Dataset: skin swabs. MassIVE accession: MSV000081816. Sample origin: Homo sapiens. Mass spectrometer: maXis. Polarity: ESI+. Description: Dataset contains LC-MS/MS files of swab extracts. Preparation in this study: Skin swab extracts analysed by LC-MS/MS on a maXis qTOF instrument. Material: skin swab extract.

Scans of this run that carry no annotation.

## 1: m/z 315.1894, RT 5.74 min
313.208 | 61; 272.176 | 48; 271.220 | 49; 269.192 | 57; 219.163 | 42; 209.130 | 42; 199.114 | 46; 189.132 | 53; 188.113 | 57; 187.119 | 100; 159.116 | 39; 150.062 | 57; 149.131 | 42; 119.087 | 43

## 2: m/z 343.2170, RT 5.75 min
343.221 | 96; 341.264 | 34; 341.209 | 100; 327.026 | 12; 326.159 | 5; 325.211 | 100; 324.207 | 6; 301.214 | 33; 297.190 | 14; 228.118 | 26; 213.160 | 13; 209.948 | 4; 205.153 | 6; 175.151 | 17

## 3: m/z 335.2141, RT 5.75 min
335.219 | 60; 299.205 | 31; 291.178 | 27; 290.231 | 45; 289.216 | 100; 271.208 | 75; 263.173 | 25; 259.172 | 30; 245.196 | 28; 243.220 | 27; 218.128 | 28; 195.130 | 27; 188.113 | 23; 137.132 | 34

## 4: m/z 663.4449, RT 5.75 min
590.296 | 7; 452.201 | 7; 384.256 | 16; 361.156 | 7; 344.222 | 7; 343.226 | 73; 342.210 | 31; 341.210 | 100; 335.236 | 7; 271.024 | 7; 244.101 | 7; 243.175 | 7; 210.121 | 7; 157.104 | 9

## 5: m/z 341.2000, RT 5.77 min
339.198 | 100; 332.665 | 18; 323.168 | 14; 322.241 | 17; 297.224 | 11; 293.177 | 11; 277.217 | 15; 247.089 | 12; 239.105 | 11; 228.133 | 22; 219.211 | 15; 209.137 | 10; 95.083 | 15; 92.902 | 15

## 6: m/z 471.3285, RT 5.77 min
469.295 | 74; 469.215 | 75; 455.363 | 70; 437.297 | 73; 399.233 | 100; 379.152 | 75; 357.169 | 70; 325.115 | 68; 320.218 | 66; 319.210 | 72; 309.221 | 65; 265.190 | 96; 218.103 | 73; 191.131 | 73

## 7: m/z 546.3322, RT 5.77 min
535.097 | 14; 531.328 | 14; 367.214 | 17; 340.196 | 23; 339.191 | 29; 316.188 | 14; 287.142 | 18; 265.164 | 15; 230.130 | 16; 228.119 | 100; 226.104 | 13; 190.019 | 13; 187.137 | 14; 133.086 | 20

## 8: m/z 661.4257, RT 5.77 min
659.426 | 19; 658.426 | 9; 618.378 | 8; 353.224 | 8; 343.225 | 11; 342.210 | 27; 341.207 | 100; 340.205 | 14; 339.191 | 29; 296.211 | 13; 273.204 | 8; 269.074 | 9; 248.150 | 10; 175.128 | 13

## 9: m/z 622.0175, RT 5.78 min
622.023 | 100; 619.392 | 11; 594.071 | 11; 539.274 | 9; 536.033 | 11; 371.208 | 11; 341.202 | 10; 339.189 | 12; 289.944 | 10; 289.153 | 9; 229.953 | 10; 168.107 | 10; 138.096 | 11; 117.092 | 9

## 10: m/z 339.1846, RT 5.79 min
337.238 | 33; 337.170 | 100; 334.201 | 31; 322.227 | 36; 295.201 | 85; 286.918 | 36; 284.031 | 37; 239.229 | 49; 231.193 | 37; 213.138 | 34; 179.110 | 36; 155.106 | 48; 135.115 | 36; 123.080 | 32

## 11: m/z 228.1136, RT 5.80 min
211.179 | 75; 207.115 | 51; 204.974 | 64; 187.173 | 53; 186.950 | 100; 171.966 | 62; 168.188 | 67

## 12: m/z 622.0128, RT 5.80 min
618.913 | 84; 494.014 | 78; 446.336 | 78; 431.115 | 91; 419.217 | 85; 414.983 | 89; 349.961 | 77; 338.179 | 81; 274.931 | 89; 257.121 | 91; 229.932 | 92; 157.084 | 89; 100.981 | 100; 89.055 | 93
